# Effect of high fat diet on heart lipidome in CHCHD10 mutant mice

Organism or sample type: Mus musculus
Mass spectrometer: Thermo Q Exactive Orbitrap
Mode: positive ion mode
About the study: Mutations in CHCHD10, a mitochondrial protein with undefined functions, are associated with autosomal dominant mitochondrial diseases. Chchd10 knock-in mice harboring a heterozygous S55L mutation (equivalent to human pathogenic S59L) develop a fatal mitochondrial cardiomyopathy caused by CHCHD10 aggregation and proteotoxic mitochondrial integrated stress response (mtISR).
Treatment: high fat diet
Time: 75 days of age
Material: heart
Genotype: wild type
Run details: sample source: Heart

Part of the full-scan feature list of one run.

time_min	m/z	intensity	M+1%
15.57	742.477	3.9e5	-
15.57	848.641	3.6e5	60
15.57	348.070	3.5e5	-
15.57	853.449	2.8e5	57
15.59	720.495	1.9e6	41
15.59	632.528	1.2e6	37
15.59	575.444	4.5e5	-
15.59	876.456	3.2e5	55
15.59	807.455	3.1e5	63
15.59	590.482	2.6e5	-
15.59	859.466	2.6e5	60
15.61	576.467	1.6e6	37
15.61	904.586	1.3e6	51
15.61	718.537	4.8e5	47
15.61	1046.659	4.4e5	68
15.61	604.497	2.6e5	-
15.63	553.389	2.0e6	33
15.63	1197.746	1.0e6	39
15.63	627.534	1.0e6	46
15.63	1167.703	8.2e5	76
15.63	618.512	7.1e5	48
15.63	909.546	5.8e5	58
15.63	887.561	5.2e5	53
15.63	742.555	2.9e5	-
15.63	570.367	2.5e5	-
15.65	564.429	1.2e6	39
15.65	890.574	1.1e6	-
15.65	589.461	3.5e5	25
15.67	613.519	1.0e6	42
15.67	895.530	7.7e5	45
15.67	750.504	6.5e5	53
15.67	810.534	5.7e5	48
15.67	592.460	5.6e5	46
15.67	569.384	4.7e5	37
15.69	836.516	1.0e6	68
15.69	1163.740	3.3e5	-
15.69	710.593	2.8e5	40
15.69	817.497	2.7e5	60
15.69	890.651	2.6e5	51
15.71	814.536	5.2e6	55
15.71	601.518	2.4e6	43
15.71	773.532	6.4e5	52
15.71	891.578	5.7e5	28
15.71	585.358	2.8e5	45
15.73	816.588	5.4e6	51
15.73	795.515	1.3e6	49
15.73	822.599	1.2e6	49
15.73	728.603	5.2e5	57
15.73	838.571	3.5e5	58
15.73	852.494	3.3e5	48
15.75	714.506	1.0e6	41
15.75	548.540	2.8e5	-
15.77	1181.751	4.1e6	62
15.77	802.477	2.4e6	51
15.77	777.611	4.7e5	39
15.79	740.558	1.9e6	48
15.79	799.518	1.1e6	54
15.79	815.490	2.4e5	-
15.81	777.535	5.5e6	-
15.81	880.581	1.7e6	52
15.81	826.595	9.2e5	47
15.81	793.507	8.5e5	-
15.81	623.503	6.5e5	43
15.81	809.489	5.8e5	-
15.83	778.537	5.2e6	41
15.83	754.550	1.9e6	-
15.83	746.512	1.4e6	-
15.83	794.512	1.1e6	-
15.83	429.372	4.9e5	-
15.83	714.542	4.6e5	48
15.83	750.563	3.5e5	64
15.83	840.588	3.2e5	-
15.83	768.492	2.8e5	-
15.85	820.584	1.9e6	58
15.85	339.289	1.2e6	23
15.85	797.528	7.2e5	55
15.85	798.504	6.1e5	-
15.85	896.560	4.6e5	-
15.85	338.341	2.8e5	-
15.87	870.538	4.8e6	49
15.87	812.516	2.0e6	47
15.87	939.542	1.4e6	-
15.87	833.503	8.5e5	48
15.87	890.632	6.6e5	-
15.87	800.578	5.4e5	-
15.87	922.549	4.6e5	-
15.89	776.558	4.3e6	26
15.89	926.570	1.1e6	-
15.89	775.544	6.3e5	-
15.91	776.522	3.6e6	-
15.91	913.525	2.7e6	45
15.91	766.571	1.4e6	60
15.94	829.054	2.3e6	33
15.94	462.146	1.2e6	-
15.98	825.538	1.8e6	-
15.98	445.120	1.5e6	-
16.08	806.401	3.5e6	-
16.08	790.573	3.1e6	-
16.10	742.561	5.6e6	62
16.10	791.576	3.8e6	-
16.14	569.541	2.6e6	-
16.15	627.534	1.6e6	-
16.15	480.549	9.2e5	-
16.17	761.596	1.4e6	-
16.17	422.761	1.1e6	-
16.19	816.590	1.6e6	-
16.19	716.559	9.9e5	-
16.23	764.557	3.4e6	42
16.23	818.056	1.3e6	-
16.23	372.318	9.5e5	-
16.23	864.620	9.4e5	-
16.25	831.568	1.9e6	-
16.25	696.493	7.4e5	-
16.27	841.557	1.8e6	66
16.27	762.500	1.7e6	54
16.27	961.673	7.0e5	-
16.27	599.502	6.1e5	-
16.29	933.544	4.0e6	48
16.29	884.611	1.8e6	51
16.29	939.540	9.8e5	-
16.29	778.539	6.8e5	-
16.29	850.607	6.1e5	-
16.31	778.575	4.3e6	51
16.31	794.509	4.1e6	53
16.31	870.537	3.6e6	55
16.31	714.508	9.2e5	-
16.31	810.477	6.7e5	-
16.31	897.544	6.5e5	-
16.31	949.513	4.6e5	-
16.33	847.536	4.7e5	-
16.35	728.518	4.0e6	48
16.35	913.526	1.9e6	50
16.35	388.342	6.5e5	-
16.35	391.284	6.0e5	-
16.35	976.766	4.2e5	-
16.35	768.547	4.0e5	-
16.37	744.493	1.1e6	-
16.37	826.594	4.2e5	-
16.39	792.589	4.3e6	58
16.39	810.535	6.8e5	-
16.39	787.529	5.0e5	-
16.41	880.581	1.4e6	-
16.41	743.531	1.1e6	-
16.41	664.488	2.9e5	-
16.42	531.408	1.5e6	-
16.42	522.597	1.5e6	51
16.42	735.570	6.1e5	-
16.42	551.503	5.5e5	-
16.44	794.566	3.6e6	60
16.44	752.522	1.3e6	-
16.44	804.590	1.2e6	72
16.46	874.494	2.2e6	60
16.46	818.604	1.3e6	51
16.46	816.549	9.5e5	-
16.46	949.508	8.8e5	-
16.46	718.514	6.5e5	-
16.48	752.557	2.3e6	47
16.48	796.584	2.3e6	61
16.48	880.506	1.4e6	-
16.48	532.411	6.5e5	-
16.50	754.533	1.2e6	-
16.50	862.555	1.0e6	-
16.50	753.525	8.5e5	-
16.52	760.624	1.9e6	43
16.52	937.666	1.2e6	-
16.54	766.573	5.2e6	64
16.54	746.513	4.4e6	62
16.56	577.518	2.4e6	-
16.56	690.504	1.7e6	-
16.60	820.522	5.0e6	50
16.64	784.499	4.4e6	-
16.65	781.990	1.5e6	115
16.67	850.558	2.3e6	-
16.67	575.504	1.6e6	-
16.71	603.292	1.4e6	-
16.71	778.572	9.2e5	-
16.73	809.523	5.1e6	-
16.75	341.304	3.4e6	-
16.75	645.544	2.9e6	-
16.75	809.688	2.9e6	-
16.75	988.683	2.5e6	-
16.75	583.323	2.2e6	-
16.75	768.589	1.9e6	-
16.75	974.668	9.0e5	-
16.77	734.510	2.5e6	71
16.79	624.479	1.7e6	-
16.81	913.579	4.3e6	54
16.81	925.513	1.5e6	-
16.85	865.642	2.7e6	76
16.86	860.615	2.7e6	-
16.88	531.407	1.6e6	-
16.88	884.617	1.2e6	-
16.88	372.318	4.7e5	-
16.90	756.553	1.4e6	-
16.92	891.655	2.1e6	-
16.94	742.576	7.2e5	-
16.98	774.543	2.4e6	63
17.02	758.456	5.6e6	-
17.02	796.525	3.8e6	47
17.02	723.515	1.8e6	-
17.02	731.594	1.6e6	-
17.06	551.503	2.2e6	30
17.07	722.511	2.4e6	-
17.09	885.546	2.0e6	-
17.09	834.528	1.7e6	-
17.09	756.553	1.4e6	-
17.11	701.234	1.6e6	-
17.15	771.514	4.2e6	46
17.15	846.598	4.2e6	71
17.15	717.592	9.4e5	-
17.15	313.273	3.1e5	-
17.17	826.560	3.9e6	66
17.19	822.542	3.1e6	53
17.19	700.232	1.6e6	-
17.21	804.549	2.2e6	73
17.21	909.544	1.3e6	-
17.21	734.561	1.0e6	-
17.21	889.566	6.1e5	-
17.23	727.573	1.4e6	-
17.23	391.284	6.1e5	-
17.27	724.528	2.8e6	52
17.27	856.583	1.6e6	-
17.27	799.548	8.5e5	-
17.27	744.534	6.9e5	-
17.27	858.594	6.2e5	-
17.27	848.542	5.7e5	-
17.29	690.507	1.1e6	-
17.29	778.477	1.1e6	-
17.32	532.410	3.4e5	-
17.34	820.547	4.4e6	65
17.34	599.503	3.6e6	62
17.34	840.585	1.1e6	-
17.36	846.542	2.6e6	63
17.36	690.542	2.5e6	-
17.36	710.512	1.1e6	-
17.38	778.535	2.4e6	72
17.40	809.650	3.3e6	-
17.40	804.493	1.4e6	-
17.40	499.521	1.0e6	-
17.42	867.656	1.2e6	70
17.44	749.616	3.3e6	60
17.46	930.604	2.5e6	61
17.46	784.680	1.6e6	-
17.46	744.555	1.5e6	-
17.46	913.578	9.9e5	-
17.46	853.644	8.8e5	-
17.48	789.519	4.1e6	-
17.48	784.523	2.7e6	-
17.48	653.550	1.5e6	66
17.48	666.529	1.2e6	-
17.50	775.592	3.1e6	55
17.50	850.557	2.5e6	45
17.50	820.581	2.0e6	-
17.50	651.534	1.2e6	-
17.50	857.584	1.1e6	-
17.52	911.562	3.0e6	53
17.52	716.556	1.7e6	-
17.52	814.535	1.0e6	-
17.52	649.518	3.7e5	-
17.53	804.527	1.2e6	-
17.53	372.319	9.6e5	-
17.53	751.600	7.3e5	-
17.55	798.532	1.1e6	-
17.57	463.332	3.6e5	-
17.59	792.650	2.5e6	-
17.59	818.568	2.4e6	35
17.59	793.668	1.8e6	-
17.59	792.687	1.6e6	-
17.59	576.570	1.1e6	-
17.59	757.637	1.1e6	-
17.59	810.677	9.4e5	-
17.59	1191.772	8.7e5	113
17.59	802.573	7.9e5	-
17.59	742.574	6.7e5	-
17.59	901.579	6.5e5	-
17.61	774.590	3.7e6	-
17.61	738.504	2.2e6	58
17.61	918.686	7.9e5	-
17.61	762.543	7.7e5	-
17.61	780.587	5.8e5	-
17.63	586.438	1.0e6	-
17.63	641.550	9.9e5	-
17.65	575.503	2.6e6	51
17.65	918.606	1.2e6	-
17.65	429.373	8.9e5	-
17.65	532.411	6.7e5	-
17.67	692.559	5.7e6	38
17.67	786.481	4.7e6	44
17.67	848.613	1.3e6	-
17.67	717.554	8.7e5	-
17.69	749.440	1.6e6	-
17.69	386.277	8.9e5	-
17.69	687.558	3.8e5	-
17.71	849.647	5.2e6	65
17.71	508.282	3.5e6	35
17.71	364.261	2.8e6	13
17.71	730.521	1.4e6	-
17.71	518.493	1.0e6	-
17.73	526.293	3.0e6	36
17.73	886.630	2.7e6	41
17.73	730.513	1.6e6	-
17.75	385.273	4.8e6	-
17.75	601.518	2.7e6	41
17.75	804.552	2.4e6	60
17.75	719.577	2.3e6	29
17.75	747.602	2.3e6	-
17.75	536.503	7.4e5	-
17.75	788.487	7.3e5	-
17.76	860.542	1.2e6	-
17.76	805.642	1.2e6	-
17.76	388.342	8.4e5	-
17.78	633.523	4.2e6	47
17.78	875.660	2.4e6	60
17.78	531.407	2.2e6	-
17.78	807.638	1.2e6	-
17.80	718.571	4.4e6	-
17.80	812.499	2.6e6	50
17.80	775.604	1.6e6	-
17.80	780.633	1.1e6	-
17.80	390.276	1.1e6	-
17.82	754.539	1.0e6	-
17.82	391.283	7.4e5	-
17.84	954.607	3.6e6	56
17.86	764.555	1.4e6	-
17.90	591.533	2.8e6	-
17.92	769.556	3.6e6	-
17.92	656.569	2.9e6	-
17.97	889.580	2.8e6	-
17.97	915.598	2.5e6	-
17.99	655.566	3.9e6	-
18.01	906.606	4.1e6	-
18.03	629.548	5.9e6	48
18.03	800.556	4.8e6	49
18.05	692.524	4.7e6	29
18.05	780.592	4.4e6	-
18.05	570.547	2.6e6	-
18.05	625.520	1.7e6	-
18.07	577.519	2.8e6	47
18.09	858.586	5.3e6	-
18.09	710.559	5.2e6	-
18.09	807.573	1.9e6	-
18.09	651.534	1.8e6	-
18.11	733.547	2.1e6	-
18.13	627.533	2.2e6	44
18.13	815.538	1.1e6	-
18.15	762.482	1.2e6	-
18.15	531.407	1.1e6	-
18.15	849.617	8.8e5	-
18.17	583.508	2.3e6	54
18.17	502.292	1.0e6	-
18.17	547.398	4.7e5	-
18.19	862.628	6.0e6	53
18.19	762.541	3.5e6	63
18.19	484.282	1.4e6	-
18.20	718.537	1.2e6	-
18.22	780.553	2.7e6	47
18.22	848.614	1.9e6	-
18.24	799.602	3.3e6	-
18.24	609.523	2.9e6	44
18.24	930.605	2.1e6	91
18.24	865.576	7.3e5	-
18.24	361.273	6.8e5	-
18.26	798.541	3.2e6	73
18.26	796.581	1.9e6	-
18.26	851.662	1.3e6	-
18.28	753.586	2.3e6	-
18.28	495.526	1.9e6	-
18.28	606.553	1.5e6	-
18.32	512.531	3.8e6	-
18.34	780.589	4.3e6	-
18.34	605.549	3.1e6	-
18.34	530.541	3.0e6	-
18.40	821.587	1.9e6	-
18.41	848.557	4.0e6	-
18.49	863.634	2.1e6	-
18.51	770.605	5.3e6	-
18.51	730.538	2.6e6	-
18.51	879.657	2.5e6	-
18.51	369.351	1.8e6	-
18.53	893.672	5.1e6	72
18.53	807.572	1.8e6	-
18.55	830.508	2.7e6	-
18.55	794.637	2.1e6	-
18.55	632.524	1.9e6	-
18.57	759.573	2.5e6	-
18.57	771.609	2.4e6	-
18.61	815.622	5.6e6	-
18.61	866.587	1.6e6	-
18.64	738.541	2.0e6	-
18.66	579.535	3.5e6	-
18.66	761.624	1.0e6	-
18.68	1092.846	2.8e6	-
18.68	785.589	2.2e6	-
18.68	756.586	1.2e6	-
18.70	808.619	1.5e6	-
18.72	786.373	1.6e6	-
18.74	798.596	1.7e6	-
18.74	816.574	1.6e6	-
18.76	609.524	1.1e6	-
18.78	832.582	5.3e6	51
